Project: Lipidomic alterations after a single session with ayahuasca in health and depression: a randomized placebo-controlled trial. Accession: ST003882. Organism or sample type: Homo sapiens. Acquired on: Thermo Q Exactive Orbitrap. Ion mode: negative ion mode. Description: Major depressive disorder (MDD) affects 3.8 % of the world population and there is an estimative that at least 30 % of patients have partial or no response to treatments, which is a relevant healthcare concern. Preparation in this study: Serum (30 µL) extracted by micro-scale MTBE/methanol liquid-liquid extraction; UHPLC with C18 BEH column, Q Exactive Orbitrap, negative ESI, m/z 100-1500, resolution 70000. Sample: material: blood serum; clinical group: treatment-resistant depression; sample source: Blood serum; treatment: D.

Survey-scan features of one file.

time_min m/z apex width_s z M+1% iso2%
6.18 131.0614 6.2e4 4 - - -
6.18 128.0047 6.0e4 4 - - -
6.20 285.2708 1.2e5 54 - - -
6.20 217.1081 9.4e4 46 - - -
6.20 116.0798 8.7e4 53 - - -
6.20 225.1495 8.3e4 42 - - -
6.20 169.0170 8.1e4 54 - - -
6.20 139.0765 6.4e4 20 - - -
6.20 213.0771 6.3e4 3 - - -
6.20 568.2262 5.7e4 7 - - -
6.20 451.8756 5.7e4 10 - - -
6.22 216.9944 3.1e5 97 - - -
6.22 492.2468 8.3e4 38 - - -
6.22 161.0455 6.9e4 14 - - -
6.23 465.2798 1.1e5 18 - - -
6.23 403.1973 7.0e4 18 - - -
6.24 512.8380 6.3e4 12 - - -
6.24 183.0331 5.9e4 12 - - -
6.24 230.9347 5.6e4 13 - - -
6.25 345.1555 8.4e4 87 - - -
6.25 319.0340 6.5e4 7 - - -
6.25 227.0923 6.4e4 5 - - -
6.25 290.9060 6.4e4 21 - - -
6.26 216.9161 1.2e5 5 - - -
6.26 217.0864 1.1e5 5 - - -
6.26 437.0257 7.7e4 7 - - -
6.26 465.3516 7.6e4 14 - - -
6.26 508.8129 7.2e4 10 - - -
6.26 153.0921 6.4e4 25 - - -
6.28 141.0111 2.2e5 11 - - -
6.28 301.0776 7.6e4 27 - - -
6.28 333.1559 6.6e4 7 - - -
6.29 217.0172 1.6e5 12 - - -
6.29 141.0245 1.1e5 13 - - -
6.29 352.9487 7.7e4 32 - - -
6.29 213.1133 7.1e4 4 - - -
6.31 372.8655 1.0e5 28 - - -
6.33 131.0614 7.9e4 23 - - -
6.33 332.8839 6.5e4 10 - - -
6.33 418.9132 5.8e4 13 - - -
6.34 469.3113 7.3e4 32 - - -
6.35 246.9942 9.7e4 11 - - -
6.35 183.0047 8.8e4 38 - - -
6.35 271.1916 6.1e4 13 - - -
6.36 217.0130 3.0e5 14 - - -
6.36 318.0368 1.0e5 60 - - -
6.36 550.8398 5.7e4 22 - - -
6.38 141.0615 1.1e5 21 - - -
6.38 361.0120 9.4e4 32 - - -
6.39 407.2821 9.0e4 19 - - -
6.39 229.1079 8.2e4 73 - - -
6.39 283.1916 7.9e4 20 - - -
6.39 223.7984 6.2e4 4 - - -
6.39 201.1498 6.0e4 7 - - -
6.39 116.9286 5.7e4 12 - - -
6.40 127.0401 1.2e5 45 - - -
6.40 465.2798 1.1e5 12 - - -
6.40 410.1623 1.1e5 12 - - -
6.40 465.3350 9.4e4 5 - - -
6.40 259.1552 9.3e4 27 - - -
6.40 127.0764 8.9e4 89 - - -
6.40 331.1764 7.7e4 22 - - -
6.40 173.0455 7.1e4 62 - - -
6.40 225.1134 6.9e4 28 - - -
6.40 301.1656 6.8e4 21 - - -
6.40 245.1031 6.5e4 24 - - -
6.40 379.0038 6.4e4 7 - - -
6.40 376.8917 6.2e4 6 - - -
6.40 512.8386 6.1e4 7 - - -
6.40 508.3565 5.7e4 8 - - -
6.41 146.9604 1.2e5 15 - - -
6.41 490.8730 8.0e4 48 - - -
6.41 298.2468 6.8e4 18 - - -
6.41 191.1076 6.3e4 7 - - -
6.42 391.3057 8.2e4 9 - - -
6.44 591.2796 8.6e4 14 - - -
6.44 259.1188 8.4e4 25 - - -
6.44 167.0713 6.6e4 17 - - -
6.45 146.9600 1.2e5 11 - - -
6.45 419.2288 7.4e4 7 - - -
6.45 234.9287 7.2e4 32 - - -
6.45 387.2027 7.1e4 37 - - -
6.45 313.2384 5.9e4 10 - - -
6.47 522.2387 6.8e4 9 - - -
6.47 299.1865 6.5e4 10 - - -
6.47 301.0773 6.3e4 7 - - -
6.47 172.1061 6.1e4 11 - - -
6.48 141.0223 2.3e5 53 - - -
6.50 543.2299 8.1e4 11 - - -
6.51 248.0799 1.4e5 33 - - -
6.51 406.9362 7.4e4 27 - - -
6.51 249.1497 7.1e4 16 - - -
6.51 843.5944 7.0e4 14 - - -
6.51 371.2076 6.3e4 10 - - -
6.51 371.1706 6.2e4 10 - - -
6.52 257.1396 1.0e5 41 - - -
6.52 231.9433 7.5e4 4 - - -
6.52 375.1660 6.7e4 18 - - -
6.52 343.0368 6.5e4 13 - - -
6.53 217.0212 9.1e4 8 - - -
6.53 145.0870 8.7e4 79 - - -
6.55 216.9188 1.3e5 35 - - -
6.55 140.9726 1.1e5 26 - - -
6.55 476.9848 1.1e5 38 - - -
6.55 285.2073 7.8e4 46 - - -
6.55 209.0673 7.3e4 7 - - -
6.55 418.9128 5.9e4 11 - - -
6.56 255.1238 7.1e4 28 - - -
6.56 122.0248 7.0e4 10 - - -
6.56 139.0765 6.8e4 13 - - -
6.56 206.9804 6.2e4 8 - - -
6.57 619.3005 7.4e4 24 - - -
6.57 143.0349 6.4e4 6 - - -
6.57 129.0194 6.3e4 7 - - -
6.58 141.0124 1.7e5 10 - - -
6.58 255.9607 7.5e4 19 - - -
6.58 572.8047 7.0e4 35 - - -
6.58 257.2396 6.6e4 17 - - -
6.58 415.1974 5.6e4 10 - - -
6.60 178.9631 1.1e5 81 - - -
6.60 241.1445 1.0e5 123 - - -
6.60 189.9796 8.0e4 29 - - -
6.61 512.8382 8.5e4 7 - - -
6.61 274.9622 8.5e4 135 - - -
6.61 375.2027 6.9e4 6 - - -
6.61 428.9151 6.3e4 20 - - -
6.62 423.3843 8.9e4 33 - - -
6.62 407.2653 7.7e4 24 - - -
6.62 169.1234 7.2e4 23 - - -
6.62 391.3158 6.8e4 16 - - -
6.62 253.1444 6.4e4 15 - - -
6.62 517.0034 6.0e4 5 - - -
6.63 355.0106 9.8e4 120 - - -
6.63 187.1340 9.3e4 83 - - -
6.64 291.0077 6.8e4 8 - - -
6.64 213.1135 6.7e4 11 - - -
6.64 445.2437 5.9e4 4 - - -
6.64 568.9480 5.8e4 6 - - -
6.66 141.0244 1.1e5 8 - - -
6.66 215.1653 7.8e4 20 - - -
6.66 412.8737 7.3e4 27 - - -
6.67 146.9599 1.4e5 24 - - -
6.67 369.3010 8.2e4 37 - - -
6.67 189.0074 7.4e4 25 - - -
6.67 435.8612 6.4e4 15 - - -
6.67 389.1822 6.3e4 13 - - -
6.67 376.9439 5.9e4 12 - - -
6.68 217.0871 1.4e5 19 - - -
6.68 424.8563 7.5e4 5 - - -
6.68 331.1764 7.1e4 8 - - -
6.68 222.9764 6.0e4 13 - - -
6.69 217.0131 2.6e5 9 - - -
6.69 141.0226 2.3e5 32 - - -
6.69 141.0614 1.2e5 27 - - -
6.69 838.5602 8.3e4 31 - - -
6.69 347.8782 7.5e4 42 - - -
6.69 465.3516 6.3e4 12 - - -
6.71 165.0408 8.4e4 35 - - -
6.71 543.2295 7.8e4 6 - - -
6.71 332.8840 6.6e4 7 - - -
6.71 185.0278 6.1e4 18 - - -
6.72 139.0071 8.4e4 40 - - -
6.73 175.0975 8.2e4 41 - - -
6.73 211.9313 7.6e4 19 - - -
6.73 469.3113 7.2e4 15 - - -
6.73 301.0778 6.7e4 26 - - -
6.73 343.0371 6.5e4 4 - - -
6.73 376.8913 6.4e4 6 - - -
6.73 197.1183 6.2e4 4 - - -
6.74 233.9786 8.1e4 29 - - -
6.74 345.1554 7.9e4 24 - - -
6.74 407.2822 6.7e4 13 - - -
6.74 510.3286 6.6e4 8 - - -
6.74 189.9795 5.9e4 7 - - -
6.76 378.9848 8.9e4 35 - - -
6.76 497.3162 7.3e4 7 - - -
6.77 300.2626 8.3e4 77 - - -
6.77 237.9506 7.5e4 21 - - -
6.77 165.0193 5.6e4 6 - - -
6.78 356.9772 9.0e4 24 - - -
6.78 817.5789 7.9e4 8 - - -
6.78 227.0925 7.0e4 7 - - -
6.78 146.9737 5.9e4 13 - - -
6.79 132.8678 2.6e5 113 - - -
6.79 149.0094 6.9e4 27 - - -
6.81 141.0110 2.3e5 18 - - -
6.81 301.1656 6.0e4 16 - - -
6.81 345.1918 5.6e4 12 - - -
6.82 149.0607 7.6e4 84 - - -
6.82 136.8630 7.5e4 43 - - -
6.82 123.0564 7.0e4 46 - - -
6.84 465.2798 1.3e5 16 - - -
6.84 146.9610 1.0e5 10 - - -
6.84 125.9001 8.6e4 13 - - -
6.84 522.2388 7.1e4 24 - - -
6.84 167.0714 6.2e4 20 - - -
6.85 303.1449 7.3e4 17 - - -
6.87 140.9733 9.9e4 10 - - -
6.87 159.1026 9.8e4 21 - - -
6.87 231.0873 8.2e4 57 - - -
